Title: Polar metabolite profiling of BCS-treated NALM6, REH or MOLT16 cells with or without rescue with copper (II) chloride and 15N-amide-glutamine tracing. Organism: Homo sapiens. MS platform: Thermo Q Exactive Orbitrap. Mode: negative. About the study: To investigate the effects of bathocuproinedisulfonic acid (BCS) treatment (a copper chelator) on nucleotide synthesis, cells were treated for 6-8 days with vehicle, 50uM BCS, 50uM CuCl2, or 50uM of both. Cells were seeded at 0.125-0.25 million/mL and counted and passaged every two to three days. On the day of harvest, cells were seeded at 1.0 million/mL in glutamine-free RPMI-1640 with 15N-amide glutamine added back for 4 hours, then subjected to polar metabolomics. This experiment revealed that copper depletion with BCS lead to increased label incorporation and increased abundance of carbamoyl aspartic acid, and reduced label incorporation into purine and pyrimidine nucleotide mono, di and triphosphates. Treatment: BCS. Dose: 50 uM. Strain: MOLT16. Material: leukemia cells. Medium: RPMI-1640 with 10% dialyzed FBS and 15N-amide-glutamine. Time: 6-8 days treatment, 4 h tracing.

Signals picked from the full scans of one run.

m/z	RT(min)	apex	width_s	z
340.061	9.12	1.8e5	6	-
448.079	9.12	1.8e5	7	-
479.086	9.12	1.8e5	7	-
357.029	9.12	1.7e5	7	-
334.089	9.12	1.6e5	3	-
429.098	9.12	1.6e5	4	-
373.057	9.12	1.5e5	4	-
394.064	9.12	1.5e5	10	-
432.025	9.12	1.5e5	6	-
409.063	9.12	1.4e5	15	-
449.075	9.14	8.5e5	7	1
341.073	9.14	4.5e5	12	-
363.057	9.14	2.7e5	10	-
619.098	9.14	1.6e5	12	1
128.050	9.14	2.1e6	13	-
203.021	9.14	1.1e6	22	-
387.038	9.14	8.2e5	8	1
88.988	9.14	8.0e5	29	-
145.063	9.14	7.7e5	12	-
197.008	9.14	7.0e5	6	-
365.037	9.14	6.9e5	11	-
217.036	9.14	6.8e5	6	-
189.005	9.14	6.4e5	6	-
151.053	9.14	5.6e5	13	-
264.073	9.14	5.1e5	8	-
263.041	9.14	3.5e5	16	-
386.043	9.14	2.5e5	6	-
322.022	9.14	2.3e5	10	-
395.084	9.14	2.2e5	4	-
303.466	9.14	2.2e5	23	-
417.049	9.14	2.1e5	6	-
372.031	9.14	2.1e5	17	-
440.106	9.14	1.9e5	15	-
453.090	9.14	1.6e5	6	-
379.053	9.16	9.2e5	12	-
217.047	9.17	1.5e6	10	-
393.080	9.17	5.2e5	10	-
382.064	9.17	4.5e5	11	-
522.090	9.17	3.4e5	7	-
390.998	9.17	3.3e5	6	-
